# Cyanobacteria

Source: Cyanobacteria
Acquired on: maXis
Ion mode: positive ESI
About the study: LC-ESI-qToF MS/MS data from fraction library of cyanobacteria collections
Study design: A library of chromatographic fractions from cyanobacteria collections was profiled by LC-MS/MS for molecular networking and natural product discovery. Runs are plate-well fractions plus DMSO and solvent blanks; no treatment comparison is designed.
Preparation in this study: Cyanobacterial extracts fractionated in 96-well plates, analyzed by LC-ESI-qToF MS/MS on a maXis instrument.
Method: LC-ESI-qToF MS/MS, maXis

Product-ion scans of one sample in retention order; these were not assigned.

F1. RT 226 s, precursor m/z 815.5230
+++, over 50%: 437.1929 401.2284
++, 10 to 50%: 399.2123 438.1960 402.2318 400.2154
+, up to 10%: 403.2398 439.1975

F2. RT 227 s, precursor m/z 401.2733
+++, over 50%: 399.2136
+, up to 10%: 219.0971

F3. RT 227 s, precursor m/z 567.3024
+++, over 50%: 163.1100 407.2474 530.2665 159.8936 255.9351 327.2056 172.0580 259.1098 277.0196 467.1541 212.1065 145.0950 386.1761 309.0780 369.1469 427.2108 115.0579 367.2266 405.2657 189.0567 279.1038 335.1847

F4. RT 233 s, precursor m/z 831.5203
+++, over 50%: 417.2225
++, 10 to 50%: 437.1926 418.2265 438.1938
+, up to 10%: 401.2286 453.1667 419.2278 454.1690 420.2554 417.2840 399.2090 449.2574

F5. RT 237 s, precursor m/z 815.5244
+++, over 50%: 437.1927 401.2292
++, 10 to 50%: 438.1960 402.2277 399.2117 403.2430
+, up to 10%: 440.2325

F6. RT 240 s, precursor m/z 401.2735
+++, over 50%: 399.2120
+, up to 10%: 187.0664 377.1970 95.0503 139.0410 242.1679 372.3615 153.0373 182.0591 193.0808 275.0941 123.1162 233.1034 215.1463 320.2184 319.2184 216.0990 218.1049 245.1158 383.9059 219.1196 310.9132

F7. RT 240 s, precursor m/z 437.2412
+++, over 50%: 401.2275 414.1525 435.1894 219.0582 415.1522 208.0995 198.0768 413.1837 418.2887 190.1221 349.7197 369.1463 212.1471 295.2054 435.2298 291.3407 432.1626
++, 10 to 50%: 203.0856 377.2124 335.1581 345.1604 351.1727

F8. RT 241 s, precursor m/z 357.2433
+++, over 50%: 355.1887 105.0670 171.0799 177.0825 159.1152 341.2205 245.1719 185.1008 107.0840 165.1270 180.1040 197.1256 245.7564 307.1312 145.1007 311.1681 134.1011 159.0787 207.1732 168.0864 339.1859 117.0665

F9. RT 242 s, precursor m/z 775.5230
+++, over 50%: 437.1922
++, 10 to 50%: 401.2269 399.2106 438.1934 361.2337 400.2174 402.2327 403.2395 439.0590 417.2238 227.0655 439.2056
+, up to 10%: 362.6626 465.2870 742.8478 735.3701 479.2437 136.0880 223.1240 453.2127 412.4958 61.9146

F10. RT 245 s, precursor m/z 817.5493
+++, over 50%: 437.1903 403.2425
++, 10 to 50%: 401.2303 438.1964 404.2392 402.2359 439.2031 815.4744 435.1812 451.6551
+, up to 10%: 399.2122 419.2466 406.2425 591.3238 650.0648 299.0304 284.3004 436.2156 302.1878 187.1099 193.0891 415.2534

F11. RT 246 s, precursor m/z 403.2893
+++, over 50%: 401.2288
+, up to 10%: 219.0930

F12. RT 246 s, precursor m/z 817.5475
+++, over 50%: 437.1957 403.2461 401.2293
++, 10 to 50%: 438.1992 404.2477 402.2344 439.2006 445.2618 436.2201 129.0899 187.1127 378.2028 171.1138 661.3024 369.7432 389.4202
+, up to 10%: 151.0007 653.3118 147.0758 426.2721 319.1260 421.2247

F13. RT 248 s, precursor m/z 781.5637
+++, over 50%: 403.2439
++, 10 to 50%: 404.2464 401.2282
+, up to 10%: 402.2302 399.2108

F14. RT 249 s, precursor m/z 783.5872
+++, over 50%: 403.2440
++, 10 to 50%: 404.2465 401.2269
+, up to 10%: 405.2493

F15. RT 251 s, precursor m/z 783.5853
+++, over 50%: 403.2430
++, 10 to 50%: 404.2459 401.2260
+, up to 10%: 405.2497 402.2342

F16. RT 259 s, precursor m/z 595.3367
+++, over 50%: 353.1192 413.1156 217.1803 513.9899 219.0881 372.0588 593.2742 179.2133 201.1280 559.3341 551.3188 140.1111 152.0494 321.1777 333.1758 391.1642 157.0996 400.2209 592.3612 593.3080 133.1052 204.0998

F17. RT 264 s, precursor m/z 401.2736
+++, over 50%: 399.2134 323.1972
++, 10 to 50%: 399.3030 159.1140 322.1794 220.0995 177.0880 321.1792 338.8155 133.9744 344.1889 203.0858 206.1130 323.8652 280.0282 265.1104 361.2396 300.9888 215.0618 181.8418 305.1118 321.2666

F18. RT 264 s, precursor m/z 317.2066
+++, over 50%: 240.9856 162.9721 239.0544 301.2133 170.0429
++, 10 to 50%: 119.0865 150.1362 256.0650 120.1030 197.1286 265.1443 177.0896 151.1206 180.9897 147.1130 148.1820 217.0511 240.1264 240.9289 218.1109 98.9252 165.1246

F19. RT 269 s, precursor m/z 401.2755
+++, over 50%: 217.1187 399.2178

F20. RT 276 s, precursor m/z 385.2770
+++, over 50%: 383.2171 230.9567 369.2367
++, 10 to 50%: 147.0164 292.1524 252.0231 376.3118 294.1680 129.0671 258.1548 296.6807 177.1273 189.0504 117.0255 195.0324 299.1678 361.2274 199.1508 303.8921 379.7364 174.8935 193.1580

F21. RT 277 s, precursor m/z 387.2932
+++, over 50%: 385.2328

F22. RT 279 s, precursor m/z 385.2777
+++, over 50%: 383.2127 287.1426 347.2148 327.2217 315.1521 135.1306 335.1646 151.0712 330.0793 121.0642 148.1161 159.0791 163.0591 222.0963 283.0876 370.1710 131.0839 343.1293 215.1371 240.1503 374.7263
++, 10 to 50%: 101.0623

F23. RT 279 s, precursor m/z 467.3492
+++, over 50%: 279.1558 280.1606 281.1713 465.1620 211.1280 164.0765
++, 10 to 50%: 401.2257 136.0925 387.1563 447.1552 151.0076 221.1541 122.0341 457.2249 109.0237 276.1211 121.0248 317.1479 378.1979 299.0849 329.7142 217.0416

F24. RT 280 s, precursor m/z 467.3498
+++, over 50%: 279.1566 281.1705 280.1605
++, 10 to 50%: 465.1643 465.2225 405.1617 235.0921 161.0934 211.1349 429.1490 282.1740 323.1636 401.2295 464.7771 121.0636 164.0813 302.0394 447.1443 209.0050 135.0432 251.1409 406.1186

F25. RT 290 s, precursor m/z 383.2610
+++, over 50%: 381.2630 203.1055 374.6926 111.0815 163.0035 317.0317 267.1963 111.0308 223.1629 212.0282 217.0598 313.2055 157.0844 163.1509 245.1516 271.1767 166.0926 233.1065 274.7279 342.2050 381.2037
++, 10 to 50%: 291.8128

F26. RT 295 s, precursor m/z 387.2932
+++, over 50%: 385.2315
+, up to 10%: 309.2074 208.1017 309.2419 343.1826 358.1337 344.2614 347.2054 219.0693 229.1199 183.1288 356.8861

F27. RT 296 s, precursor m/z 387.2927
+++, over 50%: 385.2315
++, 10 to 50%: 203.1728 228.1127 279.0187 350.1502 288.1446 319.0465 161.1280 183.1201 231.1044 324.2793 128.0603 319.1602 369.2226 214.0667 109.0615 229.0787 237.9314 142.0179 250.0705 187.1501 385.1490

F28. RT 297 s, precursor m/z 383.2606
+++, over 50%: 304.1898 381.2630 203.0678 381.2147 121.0706 211.1040 287.1017 216.8947 144.0889 107.0817 281.1871 381.3311 111.0807 275.1195 315.1233 222.1257 267.0651 346.6656 143.0849 169.0108 346.2396 137.0901

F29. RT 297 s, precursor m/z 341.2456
+++, over 50%: 339.1932 277.1791 323.1947
++, 10 to 50%: 298.2117 173.0987 266.1397 189.0942 290.1354 135.0591 325.2128 206.1230 314.1675 186.8757 262.1418 339.2510 123.1139 145.0968 149.9434 245.1513 255.1736 279.1740 111.0286

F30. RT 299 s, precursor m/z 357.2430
+++, over 50%: 311.1620
++, 10 to 50%: 270.1573 312.1644 229.1195
+, up to 10%: 339.1894 230.1214 271.1608 313.1698 299.1581 233.1136 190.0941
